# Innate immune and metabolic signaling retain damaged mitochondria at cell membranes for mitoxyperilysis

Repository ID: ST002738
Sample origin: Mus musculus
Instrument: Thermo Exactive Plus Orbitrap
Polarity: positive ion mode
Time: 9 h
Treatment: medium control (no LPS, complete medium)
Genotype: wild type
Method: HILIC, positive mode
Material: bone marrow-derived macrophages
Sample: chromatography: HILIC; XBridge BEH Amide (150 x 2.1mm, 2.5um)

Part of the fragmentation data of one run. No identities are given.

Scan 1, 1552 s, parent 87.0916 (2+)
59.049 [63] 59.061 [46] 69.034 [24] 70.065 [586] 87.092 [1000]

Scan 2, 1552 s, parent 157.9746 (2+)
57.935 [69] 75.945 [50] 93.956 [64] 98.961 [50] 98.975 [313] 116.972 [1000] 116.986 [260] 131.995 [107] 134.959 [125] 134.996 [142] 152.969 [442] 170.980 [39] 175.985 [36]

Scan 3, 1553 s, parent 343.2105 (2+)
58.065 [55] 70.065 [65] 74.060 [203] 85.028 [45] 86.060 [391] 98.060 [106] 110.060 [79] 112.076 [31] 139.003 [189] 140.071 [42] 157.013 [135] 158.081 [84] 176.092 [210] 186.087 [50] 204.098 [54] 221.124 [184] 246.119 [292] 263.146 [1000] 264.150 [60] 291.141 [38]

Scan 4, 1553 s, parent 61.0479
61.042 [174] 61.048 [1000]

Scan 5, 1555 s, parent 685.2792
86.060 [34] 176.092 [201] 186.087 [55] 204.098 [41] 221.124 [210] 246.119 [310] 263.146 [1000] 302.123 [46] 607.304 [32]

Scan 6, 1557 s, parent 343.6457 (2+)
58.065 [43] 70.065 [57] 74.060 [212] 85.028 [52] 86.060 [387] 98.060 [115] 110.060 [73] 112.076 [36] 139.003 [129] 140.071 [49] 157.013 [162] 158.081 [97] 176.092 [259] 186.087 [43] 204.098 [37] 221.124 [144] 246.119 [185] 263.146 [1000] 264.150 [159] 291.141 [47]

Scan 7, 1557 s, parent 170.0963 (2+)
92.049 [81] 93.057 [73] 111.092 [42] 124.006 [17] 124.087 [13] 145.967 [5] 163.977 [10] 170.096 [1000]

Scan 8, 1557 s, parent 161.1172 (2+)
55.054 [45] 57.070 [66] 59.049 [69] 59.061 [46] 60.045 [61] 72.081 [183] 81.070 [45] 83.933 [39] 85.028 [40] 87.044 [1000] 101.612 [37] 105.034 [35] 105.070 [273] 112.826 [40] 115.054 [39] 117.170 [35] 118.967 [74] 119.019 [251] 119.086 [174] 119.968 [167] 119.971 [61] 121.727 [36] 133.065 [591] 133.101 [256] 137.030 [55] 141.291 [36] 148.058 [40] 169.234 [34]

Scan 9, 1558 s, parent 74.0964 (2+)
56.050 [114] 57.034 [165] 74.096 [1000] 91.622 [8]

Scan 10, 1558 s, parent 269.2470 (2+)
55.055 [75] 57.070 [247] 67.054 [72] 69.070 [234] 71.086 [108] 79.054 [50] 81.070 [145] 83.086 [213] 85.101 [49] 93.070 [82] 95.086 [134] 97.065 [71] 97.101 [185] 107.086 [102] 109.101 [99] 111.008 [184] 111.081 [41] 111.117 [72] 121.101 [141] 123.117 [62] 135.117 [141] 137.133 [38] 139.003 [1000] 149.133 [109] 157.013 [374] 163.148 [51] 219.211 [58] 251.180 [67]

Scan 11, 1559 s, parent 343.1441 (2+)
58.065 [31] 70.065 [40] 74.060 [184] 85.028 [40] 86.060 [324] 98.060 [93] 110.060 [70] 112.076 [32] 139.003 [125] 140.071 [37] 157.013 [142] 158.081 [81] 176.092 [252] 186.087 [35] 221.124 [124] 246.119 [179] 263.146 [1000] 264.150 [54] 291.141 [51] 510.198 [42]

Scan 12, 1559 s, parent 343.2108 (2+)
58.065 [54] 70.065 [69] 74.060 [201] 85.028 [50] 86.060 [389] 98.060 [123] 110.060 [71] 112.076 [33] 139.003 [180] 140.071 [40] 157.013 [126] 158.081 [79] 176.092 [209] 186.087 [48] 204.098 [55] 221.124 [190] 246.119 [301] 263.146 [1000] 264.150 [59] 291.141 [38]

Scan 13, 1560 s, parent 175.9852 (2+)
57.935 [31] 70.065 [31] 74.060 [164] 85.028 [76] 86.060 [340] 91.621 [54] 93.956 [57] 98.060 [31] 98.961 [54] 98.975 [214] 110.060 [31] 116.972 [984] 116.986 [236] 131.995 [359] 133.975 [1000] 134.959 [117] 134.983 [107] 134.997 [137] 151.985 [572] 152.969 [551] 157.975 [149] 170.980 [86] 175.985 [560] 193.996 [68]

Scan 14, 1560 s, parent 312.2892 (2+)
55.055 [237] 57.070 [428] 69.070 [548] 70.774 [206] 74.711 [211] 83.085 [1000] 87.064 [228] 88.596 [219] 95.085 [367] 97.101 [416] 107.086 [393] 108.495 [244] 109.101 [328] 110.994 [232] 112.194 [222] 120.746 [242] 133.101 [253] 137.559 [237] 162.312 [227] 184.798 [272] 217.848 [252] 219.485 [276] 238.825 [293] 271.262 [287] 320.875 [267]

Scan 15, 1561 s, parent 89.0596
58.029 [115] 71.069 [28] 72.044 [143] 89.060 [1000]

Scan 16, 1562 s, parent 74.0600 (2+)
56.050 [185] 57.034 [209] 59.037 [10] 74.060 [1000]

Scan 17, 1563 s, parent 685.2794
86.060 [32] 158.081 [31] 176.092 [170] 186.087 [50] 204.098 [39] 221.124 [194] 246.119 [264] 263.146 [1000] 302.123 [37]

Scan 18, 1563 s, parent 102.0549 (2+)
56.050 [1000] 57.070 [108] 58.074 [159] 60.045 [164] 60.081 [157] 74.060 [77] 84.044 [312] 102.055 [213]

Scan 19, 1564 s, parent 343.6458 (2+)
58.065 [40] 70.065 [42] 74.060 [204] 85.028 [53] 86.060 [367] 98.060 [109] 110.060 [86] 112.076 [35] 139.003 [129] 140.071 [45] 157.013 [165] 158.081 [82] 176.092 [272] 177.095 [37] 186.087 [37] 204.098 [32] 221.124 [125] 246.119 [196] 263.146 [1000] 264.150 [137] 291.141 [41]

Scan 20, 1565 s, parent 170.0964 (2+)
70.065 [8] 91.622 [6] 92.049 [81] 93.057 [73] 111.092 [46] 124.006 [30] 124.087 [15] 145.967 [9] 163.977 [11] 170.096 [1000]

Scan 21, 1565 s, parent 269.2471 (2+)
55.055 [72] 57.070 [296] 67.054 [57] 68.997 [47] 69.070 [227] 71.086 [61] 81.070 [138] 83.086 [244] 85.101 [44] 93.070 [70] 95.086 [136] 97.065 [66] 97.101 [174] 107.086 [77] 109.101 [81] 111.008 [191] 111.117 [59] 121.101 [127] 123.117 [58] 125.096 [34] 135.117 [128] 139.003 [1000] 149.133 [86] 157.013 [365] 163.148 [41] 219.211 [62] 237.221 [34] 251.179 [47]

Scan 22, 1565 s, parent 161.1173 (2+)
51.399 [35] 57.070 [227] 59.049 [39] 59.061 [65] 72.081 [165] 81.070 [36] 84.144 [38] 87.044 [1000] 87.660 [39] 91.054 [38] 93.438 [39] 95.366 [37] 96.995 [46] 101.008 [51] 102.055 [40] 105.070 [176] 111.352 [36] 118.967 [63] 119.019 [324] 119.086 [160] 119.968 [70] 132.513 [40] 133.065 [535] 133.101 [250] 143.049 [46] 143.086 [52] 144.102 [42] 155.965 [41]

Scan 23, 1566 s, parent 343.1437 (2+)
58.065 [31] 70.065 [40] 74.060 [191] 85.028 [45] 86.060 [342] 98.060 [95] 110.060 [75] 139.003 [150] 140.071 [46] 157.013 [149] 158.081 [78] 176.092 [247] 186.087 [31] 204.098 [30] 221.124 [110] 246.119 [175] 263.146 [1000] 264.150 [58] 291.141 [51] 510.198 [40]

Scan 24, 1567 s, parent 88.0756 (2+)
56.050 [11] 60.045 [36] 70.065 [287] 71.049 [14] 71.069 [16] 72.998 [41] 88.076 [1000]

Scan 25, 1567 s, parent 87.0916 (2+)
59.049 [61] 59.061 [57] 69.034 [24] 70.065 [567] 87.092 [1000]

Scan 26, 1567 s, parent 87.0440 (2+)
59.049 [107] 59.061 [96] 69.034 [33] 70.065 [1000] 87.044 [601]

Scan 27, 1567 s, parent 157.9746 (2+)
57.935 [71] 75.945 [31] 93.956 [66] 98.961 [40] 98.975 [293] 116.972 [1000] 116.986 [255] 131.995 [74] 134.959 [78] 134.997 [136] 152.969 [382] 170.980 [49] 175.985 [49]

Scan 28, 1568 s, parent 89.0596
58.029 [63] 72.044 [130] 72.081 [51] 89.060 [1000]

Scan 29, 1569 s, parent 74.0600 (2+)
56.050 [165] 57.034 [212] 74.060 [1000]

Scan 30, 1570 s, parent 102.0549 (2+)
56.050 [1000] 57.070 [96] 58.074 [127] 60.045 [126] 60.081 [118] 74.060 [52] 84.044 [268] 102.055 [203]

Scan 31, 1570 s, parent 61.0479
61.042 [187] 61.048 [1000]

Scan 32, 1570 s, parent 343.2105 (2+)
58.065 [54] 70.065 [55] 74.060 [218] 85.028 [55] 86.060 [396] 98.060 [117] 110.060 [78] 112.076 [35] 139.003 [219] 140.071 [46] 157.013 [143] 158.081 [80] 176.092 [199] 186.087 [55] 204.098 [76] 221.124 [190] 246.119 [269] 263.146 [1000] 264.150 [55] 291.141 [33]

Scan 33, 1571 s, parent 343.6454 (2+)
58.065 [44] 70.065 [48] 74.060 [190] 85.028 [45] 86.060 [355] 98.060 [106] 110.060 [88] 139.003 [179] 140.071 [44] 157.013 [212] 158.081 [86] 176.092 [272] 177.095 [31] 186.087 [41] 204.098 [35] 221.124 [127] 246.119 [179] 247.123 [30] 263.146 [1000] 264.150 [125] 291.140 [41]

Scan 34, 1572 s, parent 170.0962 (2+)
70.065 [9] 91.622 [20] 92.049 [81] 93.057 [82] 111.092 [44] 124.006 [26] 124.087 [11] 163.978 [9] 170.096 [1000]

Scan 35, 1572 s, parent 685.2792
86.060 [35] 176.092 [185] 186.087 [58] 204.098 [39] 221.124 [179] 246.119 [304] 263.146 [1000] 302.123 [33]

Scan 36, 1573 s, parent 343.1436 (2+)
70.065 [36] 74.060 [166] 85.028 [37] 86.060 [306] 98.060 [104] 110.060 [71] 139.003 [210] 140.071 [43] 157.013 [197] 158.081 [75] 176.092 [221] 221.124 [102] 246.119 [148] 263.146 [1000] 264.150 [53] 291.140 [52] 321.151 [35] 510.197 [38]

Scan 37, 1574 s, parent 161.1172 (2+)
55.055 [74] 57.070 [185] 58.125 [34] 59.049 [68] 67.449 [31] 68.002 [38] 72.081 [71] 77.958 [38] 87.044 [1000] 91.054 [35] 105.070 [267] 117.070 [59] 118.967 [54] 119.019 [232] 119.086 [235] 119.968 [195] 119.971 [66] 126.454 [37] 128.989 [33] 133.065 [656] 133.101 [235] 137.030 [58] 168.141 [39]

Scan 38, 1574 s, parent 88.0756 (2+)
60.045 [33] 70.065 [285] 71.049 [15] 71.069 [14] 72.998 [35] 88.076 [1000]

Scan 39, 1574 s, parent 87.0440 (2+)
59.049 [136] 59.061 [65] 69.034 [48] 70.065 [1000] 87.044 [793]

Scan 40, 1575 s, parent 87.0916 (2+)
59.049 [72] 59.061 [40] 69.034 [20] 70.065 [562] 87.092 [1000]

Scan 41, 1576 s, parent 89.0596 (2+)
55.135 [22] 56.913 [21] 57.458 [23] 57.710 [24] 58.029 [137] 58.032 [23] 59.485 [27] 60.895 [25] 61.994 [26] 62.190 [24] 65.413 [27] 69.787 [22] 71.069 [28] 71.549 [23] 72.044 [111] 72.081 [41] 73.944 [25] 89.060 [1000] 90.856 [30]

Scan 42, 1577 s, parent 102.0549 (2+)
56.050 [1000] 57.070 [101] 58.065 [31] 58.074 [130] 60.045 [146] 60.081 [150] 74.060 [69] 84.044 [302] 84.081 [33] 102.055 [195]

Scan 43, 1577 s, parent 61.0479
61.042 [174] 61.048 [1000]

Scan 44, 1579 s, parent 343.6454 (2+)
58.065 [49] 70.065 [56] 74.060 [203] 85.028 [49] 86.060 [374] 98.060 [110] 110.060 [86] 139.003 [164] 140.071 [40] 157.013 [212] 158.081 [84] 176.092 [271] 177.095 [35] 186.087 [40] 221.124 [134] 246.119 [187] 263.146 [1000] 264.150 [146] 291.141 [55]

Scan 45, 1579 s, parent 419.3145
57.070 [495] 71.086 [1000] 85.101 [465] 149.023 [919]

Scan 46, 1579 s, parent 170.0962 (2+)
70.065 [10] 92.049 [84] 93.057 [85] 110.068 [10] 111.092 [52] 124.006 [19] 124.087 [10] 145.967 [9] 163.977 [9] 170.096 [1000] 175.972 [5]

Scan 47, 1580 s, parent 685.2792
86.060 [36] 158.081 [31] 176.092 [178] 186.087 [49] 204.069 [35] 204.098 [46] 221.124 [213] 246.119 [304] 263.146 [1000] 302.123 [33]

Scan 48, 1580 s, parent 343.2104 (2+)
57.070 [32] 58.065 [53] 70.065 [70] 74.060 [210] 85.028 [60] 86.060 [398] 98.060 [111] 110.060 [82] 112.076 [32] 139.003 [259] 140.071 [45] 157.013 [176] 158.081 [77] 176.092 [216] 186.087 [55] 204.098 [66] 221.124 [201] 246.119 [291] 263.146 [1000] 264.150 [59]

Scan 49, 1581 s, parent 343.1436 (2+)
58.065 [39] 70.065 [44] 74.060 [176] 85.028 [38] 86.060 [350] 98.060 [103] 110.060 [70] 139.003 [180] 140.071 [38] 157.013 [182] 158.081 [83] 176.092 [250] 186.087 [34] 221.124 [112] 246.119 [167] 263.146 [1000] 264.150 [47] 291.141 [49] 510.198 [40]

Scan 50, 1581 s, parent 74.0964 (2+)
56.050 [125] 57.034 [171] 59.037 [9] 74.096 [1000]

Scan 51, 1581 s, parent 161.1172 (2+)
55.055 [48] 57.070 [75] 57.670 [35] 60.045 [33] 72.081 [42] 79.054 [48] 87.044 [1000] 93.465 [31] 94.873 [35] 96.995 [37] 97.539 [35] 98.982 [34] 101.071 [53] 101.904 [31] 105.070 [176] 117.070 [52] 118.967 [42] 119.019 [279] 119.086 [253] 119.968 [74] 119.971 [66] 123.341 [32] 133.032 [38] 133.065 [533] 133.101 [179] 137.030 [49]
